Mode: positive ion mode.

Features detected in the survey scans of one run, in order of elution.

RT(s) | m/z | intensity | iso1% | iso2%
482 | 485.281 | 1.3e1 | - | -
483 | 241.888 | 1.5e1 | - | -
484 | 154.989 | 2.5e1 | - | -
484 | 100.509 | 2.3e1 | - | -
484 | 114.968 | 1.3e1 | - | -
484 | 113.014 | 8.2e0 | - | -
485 | 139.993 | 2.4e1 | - | -
486 | 111.985 | 2.8e1 | - | -
487 | 140.997 | 1.4e1 | - | -
488 | 126.962 | 1.2e1 | - | -
488 | 171.990 | 1.1e1 | - | -
488 | 143.961 | 1.2e1 | - | -
489 | 149.956 | 1.0e1 | - | -
489 | 112.959 | 1.1e1 | - | -
491 | 114.968 | 9.1e0 | - | -
491 | 111.521 | 1.5e1 | - | -
491 | 140.990 | 1.3e1 | - | -
492 | 115.967 | 2.0e1 | - | -
493 | 241.888 | 1.6e1 | - | -
493 | 112.518 | 1.2e1 | - | -
494 | 171.997 | 1.9e1 | - | -
494 | 303.888 | 1.0e1 | - | -
494 | 145.926 | 1.0e1 | - | -
495 | 186.958 | 4.6e1 | - | -
495 | 184.986 | 1.4e1 | - | -
495 | 142.987 | 8.1e0 | - | -
496 | 111.987 | 2.3e1 | - | -
497 | 169.981 | 2.2e1 | - | -
497 | 114.971 | 1.2e1 | - | -
497 | 171.993 | 1.5e1 | - | -
498 | 154.989 | 2.6e1 | - | -
498 | 139.989 | 1.9e1 | - | -
498 | 156.973 | 1.2e1 | - | -
499 | 111.983 | 2.6e1 | - | -
499 | 113.017 | 9.1e0 | - | -
501 | 467.281 | 1.3e1 | - | -
501 | 143.960 | 1.1e1 | - | -
502 | 141.962 | 4.4e1 | - | -
502 | 115.966 | 2.2e1 | - | -
503 | 111.519 | 1.5e1 | - | -
503 | 111.989 | 2.4e1 | - | -
504 | 140.998 | 9.1e0 | - | -
506 | 139.990 | 1.9e1 | - | -
506 | 112.961 | 1.1e1 | - | -
508 | 241.884 | 1.8e1 | - | -
509 | 337.277 | 1.0e1 | - | -
509 | 236.941 | 8.1e0 | - | -
509 | 449.265 | 1.0e1 | - | -
510 | 114.969 | 1.3e1 | - | -
510 | 126.968 | 8.1e0 | - | -
511 | 141.964 | 4.0e1 | - | -
512 | 449.272 | 1.1e1 | - | -
513 | 117.960 | 1.1e1 | - | -
514 | 141.959 | 4.7e1 | - | -
514 | 169.981 | 2.1e1 | - | -
514 | 139.993 | 2.0e1 | - | -
514 | 115.967 | 1.9e1 | - | -
514 | 184.985 | 1.8e1 | - | -
514 | 112.517 | 1.2e1 | - | -
515 | 143.961 | 1.2e1 | - | -
516 | 265.103 | 1.6e1 | - | -
516 | 171.999 | 1.5e1 | - | -
517 | 141.962 | 4.5e1 | - | -
517 | 236.947 | 8.1e0 | - | -
518 | 139.989 | 2.4e1 | - | -
518 | 111.519 | 1.7e1 | - | -
519 | 145.931 | 1.0e1 | - | -
520 | 417.241 | 1.0e1 | - | -
521 | 154.993 | 2.3e1 | - | -
521 | 485.289 | 1.1e1 | - | -
523 | 115.967 | 1.8e1 | - | -
523 | 117.962 | 1.2e1 | - | -
523 | 485.301 | 1.0e1 | - | -
523 | 236.949 | 8.1e0 | - | -
524 | 184.988 | 1.7e1 | - | -
524 | 165.991 | 1.2e1 | - | -
525 | 159.968 | 1.5e1 | - | -
525 | 538.198 | 1.0e1 | - | -
526 | 111.985 | 3.2e1 | - | -
526 | 101.070 | 9.0e0 | - | -
526 | 476.282 | 8.1e0 | - | -
526 | 145.933 | 1.0e1 | - | -
528 | 518.324 | 1.1e1 | - | -
530 | 114.969 | 1.0e1 | - | -
530 | 467.278 | 1.8e1 | - | -
530 | 156.973 | 1.7e1 | - | -
530 | 145.939 | 1.6e1 | - | -
531 | 449.269 | 1.3e1 | - | -
531 | 140.998 | 1.4e1 | - | -
532 | 141.963 | 4.3e1 | - | -
532 | 115.963 | 1.7e1 | - | -
532 | 159.962 | 1.3e1 | - | -
532 | 165.993 | 9.1e0 | - | -
533 | 111.521 | 1.5e1 | - | -
533 | 417.237 | 1.2e1 | - | -
533 | 139.994 | 1.7e1 | - | -
533 | 112.957 | 1.3e1 | - | -
534 | 171.994 | 1.3e1 | - | -
534 | 113.017 | 1.2e1 | - | -
534 | 313.279 | 1.1e1 | - | -
